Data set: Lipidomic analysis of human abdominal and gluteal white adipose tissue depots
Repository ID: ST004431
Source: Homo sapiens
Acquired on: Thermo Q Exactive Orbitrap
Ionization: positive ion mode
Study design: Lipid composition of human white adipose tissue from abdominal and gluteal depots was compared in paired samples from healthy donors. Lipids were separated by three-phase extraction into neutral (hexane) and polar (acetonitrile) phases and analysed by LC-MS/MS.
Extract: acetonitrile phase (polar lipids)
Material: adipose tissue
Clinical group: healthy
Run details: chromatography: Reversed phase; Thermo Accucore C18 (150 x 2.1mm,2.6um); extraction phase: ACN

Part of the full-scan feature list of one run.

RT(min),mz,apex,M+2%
4.40,427.3904,2.1e5,-
4.45,579.4282,5.4e5,-
4.45,518.3706,1.1e5,-
4.45,629.5561,5.0e4,-
4.45,572.4894,4.7e4,-
4.45,272.2227,4.0e4,-
4.49,352.2466,1.6e5,-
4.49,860.5969,7.7e4,-
4.49,356.2789,5.1e4,-
4.49,304.1551,4.8e4,-
4.54,557.4149,4.9e5,-
4.54,391.3424,3.5e5,-
4.58,535.4019,4.9e5,-
4.58,363.2935,3.2e5,-
4.58,546.3546,2.8e5,-
4.58,434.3204,2.7e5,-
4.58,314.3061,8.6e4,-
4.58,417.8038,5.2e4,-
4.58,372.3481,5.1e4,-
4.62,513.3889,4.0e5,-
4.62,270.2798,3.6e5,-
4.62,298.3112,1.7e5,-
4.62,393.2907,1.5e5,-
4.62,390.3224,1.2e5,-
4.62,554.4636,9.2e4,-
4.62,259.1331,6.1e4,-
4.67,347.3163,4.7e5,-
4.67,421.3313,2.2e5,-
4.67,384.3116,2.1e5,-
4.67,412.4159,1.9e5,-
4.67,398.3273,1.1e5,-
4.67,482.8565,6.0e4,-
4.67,425.3673,5.2e4,-
4.67,326.2332,5.0e4,-
4.72,491.3756,3.1e5,-
4.72,252.2176,5.4e4,-
4.76,408.2308,1.6e5,-
4.76,469.8638,1.1e5,-
4.76,368.2206,7.9e4,-
4.76,476.3599,5.9e4,-
4.76,674.4131,5.8e4,-
4.80,303.2900,3.3e5,-
4.80,325.2720,1.6e5,-
4.80,320.3166,1.6e5,-
4.80,447.3487,1.5e5,-
4.80,282.2798,1.4e5,-
4.80,385.2354,9.2e4,-
4.80,920.6899,8.9e4,-
4.80,582.4061,8.7e4,-
4.80,607.0966,7.1e4,-
4.85,543.4920,3.1e5,-
4.85,306.8523,1.9e5,-
4.85,876.6632,1.4e5,-
4.85,414.1836,1.0e5,-
4.85,592.4202,9.8e4,-
4.85,773.4851,8.0e4,-
4.85,560.8733,7.1e4,-
4.85,334.8763,6.7e4,-
4.85,285.2431,5.3e4,-
4.85,358.1512,4.9e4,-
4.89,658.4896,5.5e5,-
4.89,832.6372,1.6e5,-
4.89,409.3118,1.5e5,-
4.89,577.7457,1.3e5,-
4.89,641.3977,7.8e4,-
4.89,306.2432,5.3e4,-
4.94,907.3517,6.1e5,-
4.94,495.4897,5.7e5,-
4.94,563.0702,1.3e5,-
4.94,518.4346,1.3e5,-
4.94,510.4375,8.7e4,-
4.94,835.5874,8.1e4,-
4.94,644.4957,7.1e4,-
4.94,257.1373,6.2e4,-
4.94,452.3384,5.4e4,-
4.94,491.1133,5.3e4,-
4.98,788.6111,1.8e5,-
4.98,548.3947,1.7e5,-
4.98,813.5749,1.4e5,-
4.98,356.2794,1.0e5,-
4.98,363.2528,9.3e4,-
4.98,399.3589,8.8e4,-
4.98,373.2959,5.7e4,-
4.98,410.8571,5.7e4,-
4.98,420.2968,5.5e4,-
5.03,791.5617,2.1e5,-
5.03,533.7195,1.9e5,-
5.03,342.3008,7.5e4,-
5.07,340.3944,4.6e5,-
5.07,446.3763,3.6e5,-
5.07,769.5483,3.2e5,-
5.07,744.5849,2.2e5,-
5.07,519.0441,1.7e5,-
5.07,466.4116,1.0e5,-
5.07,439.8169,6.9e4,-
5.07,629.5557,5.9e4,-
5.07,443.8330,5.9e4,-
5.11,747.5354,5.1e5,-
5.11,408.3095,2.3e5,-
5.11,431.3850,2.3e5,-
5.11,504.3691,1.9e5,-
5.11,586.5420,6.1e4,-
5.16,458.4214,3.6e5,-
5.16,379.2358,2.6e5,-
5.16,700.5584,2.3e5,-
5.16,447.2231,1.3e5,-
5.16,513.4189,6.1e4,-
5.16,395.2888,5.1e4,-
5.20,444.4419,2.0e5,-
5.20,298.2462,8.1e4,-
5.20,515.2108,7.8e4,-
5.20,376.2702,6.2e4,-
5.20,259.1330,5.9e4,-
5.25,656.5318,2.9e5,-
5.25,324.2176,1.6e5,-
5.25,317.3056,1.3e5,-
5.25,510.3933,1.2e5,-
5.25,372.0668,6.1e4,-
5.25,395.3894,5.7e4,-
5.29,448.3219,5.1e5,-
5.29,330.2643,9.7e4,-
5.29,784.5838,9.0e4,-
5.29,375.8448,7.2e4,-
5.29,342.3739,6.5e4,-
5.29,476.3078,6.4e4,-
5.29,336.1293,5.9e4,-
5.33,564.3973,6.2e5,-
5.33,612.5056,2.9e5,-
5.33,389.2547,1.6e5,-
5.33,317.1156,5.5e4,-
5.38,546.4012,2.0e5,-
5.42,483.3452,3.6e5,-
5.42,481.8746,2.7e5,-
5.42,568.4788,2.7e5,-
5.42,385.2107,1.8e5,-
5.42,322.1864,9.6e4,-
5.47,587.3874,5.3e5,-
5.47,503.8880,5.1e5,-
5.47,610.4633,4.7e5,-
5.47,551.4247,1.3e5,-
5.47,1168.8530,7.1e4,-
5.47,432.2408,6.2e4,-
5.47,416.2770,5.2e4,-
5.51,423.3282,3.9e5,-
5.51,401.3422,3.6e5,-
5.51,488.3593,7.6e4,-
5.55,524.4533,2.8e5,-
5.55,427.2657,1.2e5,-
5.55,1124.8273,1.1e5,-
5.55,420.2773,6.9e4,-
5.55,261.1120,6.0e4,-
5.60,422.3273,5.1e5,-
5.60,803.5447,4.8e5,-
5.60,454.2936,3.5e5,-
5.60,450.3587,2.1e5,-
5.60,1080.8007,1.5e5,-
5.60,356.3532,1.3e5,-
5.60,473.3253,8.0e4,-
5.60,644.4949,6.4e4,-
5.60,370.2956,5.8e4,-
5.60,268.1994,5.7e4,-
5.64,480.4273,3.3e5,-
5.64,1036.7743,1.9e5,-
5.64,561.3648,8.9e4,-
5.64,544.4232,6.5e4,-
5.64,291.1952,5.3e4,-
5.69,357.1478,5.5e5,-
5.69,458.4215,2.5e5,-
5.69,425.1353,2.5e5,-
5.69,343.1321,2.5e5,-
5.69,790.5597,2.1e5,-
5.69,385.1790,1.8e5,-
5.69,474.3801,1.7e5,-
5.69,439.1513,1.6e5,-
5.69,310.3111,1.2e5,-
5.69,365.2782,1.2e5,-
5.69,363.2288,1.2e5,-
5.69,261.1491,1.2e5,-
5.69,305.9128,1.1e5,-
5.69,493.1232,9.5e4,-
5.69,490.3757,9.3e4,-
5.69,260.1579,8.1e4,-
5.69,300.2175,7.9e4,-
5.69,373.9006,7.6e4,-
5.69,411.1728,6.9e4,-
5.73,266.1733,3.9e5,-
5.73,371.1635,3.7e5,-
5.73,840.6577,3.5e5,-
5.73,845.6135,2.8e5,-
5.73,992.7475,2.8e5,-
5.73,447.9050,2.5e5,-
5.73,816.5708,1.8e5,-
5.73,659.2886,1.3e5,-
5.73,460.3646,1.3e5,-
5.73,688.4993,1.2e5,-
5.73,272.9450,1.1e5,-
5.73,494.8305,1.0e5,-
5.73,507.3677,9.2e4,-
5.73,257.1001,8.4e4,-
5.73,294.2412,6.6e4,-
